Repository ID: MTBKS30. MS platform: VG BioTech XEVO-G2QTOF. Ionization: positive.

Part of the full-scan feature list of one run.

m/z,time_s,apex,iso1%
820.312,285,3.9e1,-
689.252,286,1.5e2,-
122.026,287,1.4e2,-
648.214,288,9.8e2,-
649.204,288,2.7e2,-
650.231,288,9.4e1,-
122.031,288,3.0e1,-
527.177,288,8.4e1,-
834.275,289,1.2e3,37
608.146,304,7.1e1,-
608.163,304,6.9e1,-
527.198,305,8.8e1,-
491.160,306,6.4e1,-
527.182,306,8.2e1,-
493.185,308,1.4e2,-
173.098,313,6.2e1,-
509.176,315,3.0e2,-
510.180,315,1.7e2,-
473.157,315,4.6e1,-
509.184,316,6.0e2,20
511.194,319,9.0e1,-
159.079,319,5.2e1,-
494.191,320,1.0e2,-
593.136,320,8.9e1,-
591.152,321,7.0e2,20
451.177,321,9.8e1,-
493.199,322,2.8e2,-
475.183,323,1.4e2,-
566.212,326,1.5e2,-
151.069,326,3.4e1,-
566.235,327,2.9e1,-
510.186,331,1.6e2,-
491.174,331,7.8e1,-
485.183,332,8.8e1,-
529.209,332,4.4e1,-
527.193,332,1.3e3,29
481.177,332,6.2e1,-
509.182,333,3.4e2,-
499.203,333,1.4e2,-
481.199,333,1.1e2,-
499.190,335,8.5e1,-
528.203,337,8.6e1,-
493.192,344,1.1e2,-
510.184,344,4.2e1,-
597.201,347,4.6e2,-
453.225,348,1.0e2,-
445.200,348,3.0e1,-
598.209,348,1.7e2,45
482.234,349,2.9e1,-
598.192,349,1.1e2,-
125.058,349,7.5e1,-
464.213,349,4.7e1,-
453.240,349,4.5e1,-
483.203,353,1.5e3,30
493.193,353,2.5e2,-
466.188,353,7.8e1,-
610.168,354,1.8e2,-
512.210,354,5.8e1,-
511.191,354,1.6e2,23
465.195,355,1.4e2,-
609.161,355,4.9e2,-
591.149,355,1.5e2,-
511.204,356,1.1e2,-
511.181,357,4.4e1,-
423.290,378,1.2e2,-
708.379,379,1.2e2,-
145.065,397,4.6e1,-
494.198,398,1.3e2,-
187.075,398,5.2e1,-
494.199,462,2.2e2,-
451.168,463,1.0e2,-
475.176,463,1.6e2,-
511.196,464,1.0e3,33
493.187,464,7.1e2,25
451.175,464,8.2e1,-
185.095,464,4.7e1,-
171.080,465,9.6e1,-
209.095,465,2.5e1,-
493.192,467,1.9e2,-
621.269,666,1.6e3,-
562.269,666,1.0e2,-
533.254,667,1.1e2,-
623.275,667,9.9e1,-
593.277,672,2.1e3,38
149.932,675,2.5e2,-
147.931,675,1.7e2,-
108.906,676,4.1e1,-
106.904,680,6.5e1,-
609.310,684,3.6e2,-
548.276,684,2.0e2,-
461.238,684,1.5e2,-
606.293,684,1.2e2,-
607.293,684,4.1e3,48
548.263,684,1.3e2,-
547.273,685,6.1e2,-
462.225,685,3.4e1,-
609.293,685,3.5e2,-
147.929,700,1.7e2,-
149.931,705,2.0e2,-
108.905,706,4.2e1,-
149.930,721,1.3e2,-
147.931,722,2.0e2,-
149.932,728,1.9e2,-
106.906,734,5.3e1,-
149.928,740,1.6e2,-
149.932,745,2.5e2,-
108.906,745,5.9e1,-
147.926,745,1.0e2,-
147.932,750,1.9e2,-
108.901,751,3.9e1,-
147.934,758,8.3e1,-
149.925,760,1.0e2,-
97.967,850,4.3e1,-
97.968,870,4.3e1,-
